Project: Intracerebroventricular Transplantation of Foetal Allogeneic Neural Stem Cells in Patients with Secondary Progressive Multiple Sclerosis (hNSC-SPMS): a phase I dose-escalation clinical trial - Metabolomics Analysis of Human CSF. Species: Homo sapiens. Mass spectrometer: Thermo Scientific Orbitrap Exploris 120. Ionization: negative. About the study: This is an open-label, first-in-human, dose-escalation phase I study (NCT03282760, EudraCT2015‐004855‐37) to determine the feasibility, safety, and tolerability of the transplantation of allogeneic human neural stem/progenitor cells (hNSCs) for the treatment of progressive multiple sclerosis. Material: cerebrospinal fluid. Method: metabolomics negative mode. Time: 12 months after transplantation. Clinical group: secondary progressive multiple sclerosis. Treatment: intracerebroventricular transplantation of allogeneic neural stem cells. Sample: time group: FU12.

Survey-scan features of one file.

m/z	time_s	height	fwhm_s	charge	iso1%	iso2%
173.8290	125	7.1e4	4	-	-	-
253.2173	125	2.2e5	8	-	-	-
215.0514	125	2.2e5	2	-	-	-
343.0524	125	1.8e5	1	-	-	-
381.1954	125	1.6e5	2	-	-	-
283.1915	125	1.5e5	2	-	-	-
158.9391	125	1.5e5	4	-	-	-
305.1759	125	1.5e5	2	-	-	-
138.9651	125	8.5e4	5	-	-	-
173.0819	125	7.3e4	4	-	-	-
455.2674	125	7.2e4	6	-	-	-
421.2993	125	6.7e4	4	-	-	-
301.0058	125	9.6e5	1	-	-	-
213.1496	125	9.5e5	1	-	-	-
271.1915	125	4.9e5	1	-	-	-
383.1748	125	4.1e5	8	-	-	-
403.2886	125	3.8e5	5	1	25	15
846.6198	125	3.7e5	7	-	-	-
362.0621	125	3.3e5	1	-	-	-
819.5951	125	3.2e5	7	-	-	-
245.8450	125	3.1e5	4	-	-	-
156.9123	125	2.9e5	5	-	-	-
352.2018	125	2.3e5	5	-	-	-
743.1393	125	2.3e5	2	-	-	-
669.1207	125	2.1e5	4	1	58	-
293.1759	125	1.9e5	1	-	-	-
391.2892	125	1.8e5	2	-	-	-
403.3248	125	1.7e5	5	-	-	-
269.8894	125	1.6e5	6	-	-	-
378.2940	125	1.5e5	3	-	-	-
715.1256	125	1.4e5	4	-	-	-
302.0052	125	1.3e5	2	-	-	-
303.0025	125	1.3e5	1	-	-	-
417.2679	125	1.2e5	5	-	-	-
219.1027	125	1.2e5	3	-	-	-
804.6123	125	1.2e5	4	-	-	-
431.2280	125	1.1e5	3	-	-	-
669.1752	125	9.9e4	1	-	-	-
854.6276	125	9.1e4	3	-	-	-
256.8464	125	8.6e4	6	-	-	-
445.1384	125	8.1e4	8	-	-	-
377.2728	125	6.5e4	2	-	-	-
387.2935	125	6.5e4	4	-	-	-
283.2643	125	7.5e5	12	1	25	-
306.2013	125	6.7e5	6	-	-	-
830.5919	125	6.5e5	7	-	-	-
417.3222	125	4.4e5	14	1	31	-
392.3094	125	4.3e5	4	-	-	-
534.4093	125	4.2e5	4	-	-	-
421.1483	125	3.9e5	6	-	-	-
793.5794	125	3.5e5	8	1	26	-
375.0788	125	3.5e5	1	-	-	-
363.0602	125	3.3e5	1	-	-	-
357.2282	125	2.9e5	1	1	26	-
820.6078	125	2.7e5	7	1	56	-
367.1609	125	2.6e5	8	-	-	-
449.2945	125	2.2e5	5	-	-	-
313.0421	125	2.2e5	1	-	-	-
804.5763	125	2.2e5	6	-	-	-
256.2363	125	2.1e5	10	-	-	-
509.3620	125	2.0e5	2	-	-	-
803.1969	125	1.8e5	2	1	80	41
832.6065	125	1.6e5	5	-	-	-
155.1078	125	1.6e5	3	-	-	-
205.0871	125	1.5e5	1	-	-	-
655.1591	125	1.4e5	5	-	-	-
408.2690	125	1.3e5	5	-	-	-
361.2781	125	1.3e5	2	-	-	-
894.1564	125	1.2e5	2	1	81	-
251.1652	125	1.1e5	2	-	-	-
779.5633	125	1.1e5	7	-	-	-
870.6226	125	1.1e5	5	-	-	-
241.1809	125	1.1e5	2	-	-	-
451.2915	125	1.0e5	5	-	-	-
745.1374	125	1.0e5	4	-	-	-
393.1047	125	1.0e5	2	-	-	-
451.0225	125	9.8e4	1	-	-	-
527.2535	125	9.7e4	3	-	-	-
405.2676	125	9.1e4	9	-	-	-
66.0098	125	9.0e4	78	-	-	-
368.2187	125	8.7e4	6	-	-	-
509.2613	125	8.0e4	5	-	-	-
238.8775	125	7.6e4	3	-	-	-
164.9286	125	7.3e4	2	-	-	-
497.1676	125	6.2e4	3	-	-	-
134.8947	126	8.0e5	2	-	-	-
917.4792	126	2.8e5	2	-	-	-
366.1635	126	2.2e5	7	-	-	-
155.8742	126	1.3e5	5	-	-	-
893.1556	126	1.2e5	2	-	-	-
112.9225	126	1.0e5	3	-	-	-
68.9958	126	1.0e5	5	-	-	-
158.9105	126	9.7e4	2	-	-	-
445.0847	126	9.5e4	16	-	-	-
437.2673	126	9.1e4	2	-	-	-
503.1625	126	8.8e4	8	-	-	-
435.2783	126	7.1e4	4	-	-	-
794.5478	126	6.5e4	1	-	-	-
365.2647	126	9.0e5	7	1	21	38
377.0581	126	8.0e5	1	-	-	-
